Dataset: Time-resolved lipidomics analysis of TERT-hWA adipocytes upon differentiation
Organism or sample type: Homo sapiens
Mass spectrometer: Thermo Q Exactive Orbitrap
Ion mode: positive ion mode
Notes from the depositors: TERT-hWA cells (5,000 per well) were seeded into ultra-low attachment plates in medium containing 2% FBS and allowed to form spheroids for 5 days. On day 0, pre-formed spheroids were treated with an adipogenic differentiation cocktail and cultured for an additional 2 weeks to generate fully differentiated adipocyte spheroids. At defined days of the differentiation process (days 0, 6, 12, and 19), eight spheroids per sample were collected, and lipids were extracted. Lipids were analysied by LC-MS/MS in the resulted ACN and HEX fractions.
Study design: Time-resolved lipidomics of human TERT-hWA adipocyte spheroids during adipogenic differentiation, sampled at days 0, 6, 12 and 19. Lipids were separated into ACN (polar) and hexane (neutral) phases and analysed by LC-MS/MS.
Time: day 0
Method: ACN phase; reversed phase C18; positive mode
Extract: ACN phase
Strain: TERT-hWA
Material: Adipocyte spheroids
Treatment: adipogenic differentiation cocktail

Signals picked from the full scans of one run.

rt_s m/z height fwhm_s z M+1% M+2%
43 310.2225 8.6e5 8 - - -
46 352.8975 1.4e7 8 - - -
46 342.8688 1.2e7 11 - - -
46 410.8564 1.1e7 8 - - -
46 284.9102 9.4e6 11 - - -
46 420.8852 9.4e6 8 - - -
46 344.8658 8.3e6 11 - - -
46 274.8814 8.2e6 11 - - -
46 294.9391 8.1e6 8 - - -
46 400.8275 8.1e6 11 - - -
46 362.9264 8.1e6 8 - - -
46 402.8246 7.7e6 11 - - -
46 334.8369 7.6e6 11 - - -
46 332.8399 7.6e6 11 - - -
46 261.1310 6.4e6 8 - - -
46 412.8534 6.4e6 8 - - -
46 478.8440 5.6e6 8 - - -
46 468.8152 5.5e6 8 - - -
46 470.8122 5.4e6 8 - - -
46 488.8728 5.3e6 8 - - -
46 354.8945 4.9e6 8 - - -
46 430.9141 4.9e6 8 - - -
46 276.8785 4.8e6 11 - - -
46 480.8409 4.0e6 8 - - -
46 305.1572 3.5e6 8 - - -
46 546.8314 3.4e6 8 - - -
46 536.8027 3.4e6 8 - - -
46 538.7998 3.4e6 8 - - -
46 286.9073 3.0e6 11 - - -
46 422.8821 2.8e6 8 - - -
46 404.8215 2.7e6 11 - - -
46 556.8604 2.5e6 8 - - -
46 604.7899 2.3e6 8 - - -
46 498.9015 2.1e6 8 - - -
46 548.8283 2.0e6 8 - - -
46 349.1834 1.9e6 8 - - -
46 490.8695 1.5e6 8 - - -
46 393.2097 1.0e6 8 - - -
46 432.2808 8.9e5 11 - - -
46 388.2543 8.2e5 14 - - -
46 481.2623 7.7e5 8 - - -
46 437.2361 7.3e5 8 - - -
46 280.1736 6.5e5 11 - - -
46 476.3070 5.7e5 8 - - -
46 525.2884 5.0e5 8 - - -
46 520.3331 4.4e5 11 - - -
46 292.2118 3.7e5 11 - - -
46 569.3153 3.5e5 8 - - -
46 310.9129 3.5e5 11 - - -
46 457.2777 3.1e5 19 - - -
46 634.8759 2.7e5 11 - - -
46 279.1770 2.6e5 11 - - -
46 258.1104 2.1e5 11 - - -
46 402.2337 2.0e5 8 - - -
46 278.2328 1.8e5 8 - - -
49 318.1526 2.1e6 8 - - -
49 300.2019 1.3e6 11 - - -
49 344.2280 1.0e6 11 1 20 -
49 289.1260 8.9e5 8 - - -
49 319.1729 8.0e5 8 - - -
49 301.1412 5.4e5 19 1 23 -
49 256.1756 5.4e5 11 - - -
49 259.1326 5.2e5 8 - - -
49 283.1753 3.7e5 11 - - -
49 268.1910 3.2e5 8 - - -
49 453.3440 2.3e5 14 - - -
49 259.1926 1.7e5 22 - - -
51 273.1674 3.2e6 13 1 13 -
51 299.1491 2.4e6 8 1 16 -
51 267.1569 1.8e6 16 - - -
51 257.2226 1.5e6 8 - - -
51 367.1325 1.4e6 8 - - -
51 251.1856 1.2e6 8 - - -
51 269.1362 1.1e6 11 - - -
51 316.1756 9.2e5 16 - - -
51 331.2092 8.3e5 13 - - -
51 257.1362 6.8e5 13 - - -
51 285.1674 6.3e5 8 - - -
51 284.2070 5.0e5 16 - - -
51 344.2072 4.7e5 16 - - -
51 274.0841 4.4e5 8 - - -
51 259.1518 4.1e5 13 - - -
51 416.2860 4.0e5 8 - - -
51 251.1257 3.4e5 16 - - -
51 335.1254 3.1e5 21 1 21 -
51 351.0997 2.9e5 24 - - -
51 265.1412 2.7e5 11 - - -
51 309.1675 2.7e5 11 - - -
51 298.2228 2.5e5 8 - - -
51 317.1741 2.4e5 8 - - -
51 255.1206 2.2e5 16 - - -
51 283.1310 2.0e5 8 - - -
51 342.2126 1.9e5 8 - - -
51 253.1413 1.8e5 19 - - -
51 317.1148 1.7e5 19 - - -
51 271.1518 1.7e5 16 - - -
51 289.1414 1.7e5 8 - - -
51 328.2333 1.7e5 8 - - -
51 295.1523 1.6e5 24 - - -
54 473.1470 1.3e6 8 - - -
